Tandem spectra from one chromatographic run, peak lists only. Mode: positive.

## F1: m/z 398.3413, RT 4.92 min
98.095:1
398.341:100

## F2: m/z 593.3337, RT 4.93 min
180.101:42
301.154:100
302.157:18
303.169:15
344.172:14
345.181:33
468.252:15
470.265:56
533.309:20
593.335:97

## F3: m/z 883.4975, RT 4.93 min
464.218:10
466.235:24
467.238:15
591.321:16
756.400:11
757.403:17
758.411:25
759.420:15
881.486:56
883.499:100

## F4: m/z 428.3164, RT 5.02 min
126.092:6
145.098:11
173.132:7
180.099:7
271.207:8
395.254:7
410.307:19
411.306:13
412.320:7
428.315:100

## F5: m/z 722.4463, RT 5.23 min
180.101:85
181.106:13
303.168:14
305.186:59
306.188:13
430.269:100
431.271:37
646.163:14
648.155:13
720.199:14

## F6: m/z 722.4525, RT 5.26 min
168.101:12
180.100:95
287.174:9
293.186:12
303.168:8
305.186:54
306.188:13
430.269:100
431.274:36
432.274:6

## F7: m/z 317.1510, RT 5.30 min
120.081:10
124.077:13
180.101:100
181.103:16
204.033:24
206.048:35
218.191:22
222.044:13
224.057:30
240.051:16

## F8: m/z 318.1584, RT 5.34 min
120.080:6
121.086:6
138.091:13
180.100:100
181.102:9
204.031:6
206.048:53
207.050:6
224.058:31
242.070:14

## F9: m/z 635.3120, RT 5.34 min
180.100:31
331.133:81
349.143:100
350.144:23
367.153:60
385.144:15
456.216:44
510.227:52
511.227:15
635.312:35

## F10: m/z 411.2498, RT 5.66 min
147.114:1
411.250:100

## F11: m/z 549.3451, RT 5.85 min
124.075:8
134.095:9
136.110:57
180.100:100
181.105:7
259.179:36
303.170:10
426.276:11
546.337:9
547.360:15

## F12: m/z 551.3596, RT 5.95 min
124.074:4
136.111:29
180.100:100
181.104:12
259.180:25
260.182:5
301.189:3
305.184:4
426.274:6

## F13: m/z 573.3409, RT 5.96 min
146.056:21
148.071:36
202.083:100
203.086:8
281.162:10
315.167:98
316.170:18
327.166:44
328.170:11
573.344:34

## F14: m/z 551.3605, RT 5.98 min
136.111:24
180.100:100
181.102:12
259.181:10
261.195:4
426.276:4
548.361:7
549.323:5
549.369:7

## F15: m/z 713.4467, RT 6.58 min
713.446:100

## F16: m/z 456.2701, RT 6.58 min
107.085:4
147.115:3
165.091:5
233.191:4
243.119:3
287.148:6
453.263:9
453.764:5
454.268:3
456.269:100

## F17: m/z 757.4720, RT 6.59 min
757.338:1
757.472:100

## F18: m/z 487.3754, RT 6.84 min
116.067:2
149.131:3
187.042:3
381.265:5
399.270:3
400.276:4
422.270:3
462.297:7
485.324:14
487.376:100

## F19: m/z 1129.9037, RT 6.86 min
169.120:3
195.137:3
249.184:3
263.199:3
323.273:4
341.283:14
342.287:4
359.294:100
360.297:24
361.301:3

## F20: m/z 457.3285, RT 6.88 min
80.947:6
95.087:3
165.089:4
397.241:10
399.323:4
415.250:9
433.262:9
451.279:4
455.313:11
457.327:100

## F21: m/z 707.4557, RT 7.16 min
641.381:8
649.429:5
707.456:100

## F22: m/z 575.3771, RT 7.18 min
309.203:4
353.231:5
517.372:10
557.352:3
572.341:3
572.399:4
573.337:4
573.375:7
575.378:100

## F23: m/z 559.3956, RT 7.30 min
97.101:5
541.385:9
542.406:3
557.379:21
559.398:100

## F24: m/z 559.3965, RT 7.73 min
95.083:4
543.400:10
557.380:23
557.452:7
559.395:100

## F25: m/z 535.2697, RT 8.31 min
147.116:4
165.124:3
282.278:3
435.258:3
436.266:3
447.214:7
463.285:4
507.278:14
508.286:4
535.272:100

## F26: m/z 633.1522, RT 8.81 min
149.041:2
223.062:2
283.049:2
285.007:2
287.007:2
329.240:3
355.070:3
357.068:7
630.474:5
633.150:100

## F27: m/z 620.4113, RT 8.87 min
331.953:11
393.972:18
413.980:10
455.985:25
475.992:17
477.989:35
540.004:100
541.009:13
558.018:32
620.411:28

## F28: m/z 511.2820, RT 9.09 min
142.937:100
184.887:11
256.265:14
283.263:6
284.815:5

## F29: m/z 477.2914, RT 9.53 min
147.115:11
177.006:7
184.885:8
253.040:100
254.046:16
309.105:57
327.115:6
363.167:6
365.166:43
366.174:8

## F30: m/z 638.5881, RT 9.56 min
95.083:3
284.813:6
382.349:5
635.154:3
636.152:5
636.570:4
638.588:100

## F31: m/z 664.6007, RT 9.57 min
184.888:7
284.812:8
342.773:3
352.802:3
382.345:6
383.349:3
446.704:3
662.593:4
664.603:100

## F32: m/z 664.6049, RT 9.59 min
284.810:8
382.349:8
495.272:3
662.578:5
664.603:100

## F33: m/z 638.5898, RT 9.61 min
184.886:8
284.806:6
285.817:5
324.200:3
346.795:3
382.345:6
603.429:4
636.578:4
638.586:100

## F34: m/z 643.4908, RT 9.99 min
80.947:4
138.905:4
184.892:8
216.922:7
641.484:7
643.490:100

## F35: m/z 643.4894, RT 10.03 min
82.945:6
184.890:6
200.951:10
641.344:6
641.480:7
643.489:100

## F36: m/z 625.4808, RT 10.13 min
393.971:4
413.979:4
455.985:4
475.994:5
477.988:7
540.005:14
558.017:7
622.030:100
623.031:29
625.480:7

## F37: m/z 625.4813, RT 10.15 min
393.972:4
477.989:6
540.006:13
541.005:3
558.017:5
622.029:100
623.031:28
625.484:6

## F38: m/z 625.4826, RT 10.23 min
351.960:3
393.969:4
455.985:3
477.988:6
540.006:16
541.012:4
558.017:6
622.029:100
623.032:31
625.480:17

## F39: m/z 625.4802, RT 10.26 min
261.144:7
455.988:3
475.995:4
477.990:6
540.005:15
558.018:6
622.028:100
623.032:32
623.466:4
625.480:71

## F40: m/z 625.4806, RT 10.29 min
261.146:7
393.971:5
413.975:4
475.993:4
477.990:7
540.006:17
558.017:5
622.029:100
623.031:31
625.479:36

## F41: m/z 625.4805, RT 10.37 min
393.972:3
455.987:4
475.995:6
477.987:6
540.005:14
558.018:4
622.030:100
623.032:30
625.479:28

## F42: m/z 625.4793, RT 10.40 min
393.967:4
455.988:3
475.995:4
477.987:4
540.004:14
541.009:3
558.017:6
622.029:100
623.033:28
625.478:19

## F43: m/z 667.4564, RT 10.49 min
216.923:13
226.952:12
382.346:10
531.488:14
606.504:47
607.513:26
664.605:42
665.607:25
667.454:100

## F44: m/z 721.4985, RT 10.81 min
301.211:4
419.253:11
420.260:5
675.493:100
676.498:45
677.496:9
678.500:3

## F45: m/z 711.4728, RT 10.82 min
80.946:18
82.944:9
419.255:19
653.513:22
654.522:11
655.523:5
675.493:100
676.495:54
677.500:20
711.481:8

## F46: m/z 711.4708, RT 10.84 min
80.947:17
419.255:11
420.260:8
653.513:35
654.516:18
675.425:5
675.496:100
676.497:44
677.494:6
711.465:9

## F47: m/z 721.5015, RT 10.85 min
158.961:5
216.920:4
226.952:5
301.207:3
419.253:23
675.494:100
676.496:49
677.497:9
685.435:21
686.440:3

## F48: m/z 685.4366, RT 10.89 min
685.436:100

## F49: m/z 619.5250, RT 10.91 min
321.238:30
323.256:32
324.256:11
393.969:10
475.997:9
477.988:20
540.004:60
558.016:20
617.511:45
619.526:100

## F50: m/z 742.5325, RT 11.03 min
90.977:5
158.966:5
200.952:9
216.920:13
226.951:15
460.282:13
461.283:5
701.506:11
740.497:13
742.539:100

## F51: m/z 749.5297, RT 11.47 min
419.252:18
420.256:5
703.526:100
704.528:44
705.534:16

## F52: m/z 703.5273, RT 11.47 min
158.965:6
226.949:12
329.246:5
401.241:4
419.251:27
420.261:8
703.526:100

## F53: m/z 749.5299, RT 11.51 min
216.922:8
226.951:18
419.251:16
703.525:100
704.530:46
705.526:19
746.178:5

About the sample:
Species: Homo sapiens
Instrument: maXis
Preparation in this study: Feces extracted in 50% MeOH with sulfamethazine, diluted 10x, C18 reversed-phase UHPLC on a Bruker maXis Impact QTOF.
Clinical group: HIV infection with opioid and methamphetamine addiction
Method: C18 RP-UHPLC, Bruker maXis Impact
Extract: 50% methanol
Material: feces
Treatment: no buffer
Data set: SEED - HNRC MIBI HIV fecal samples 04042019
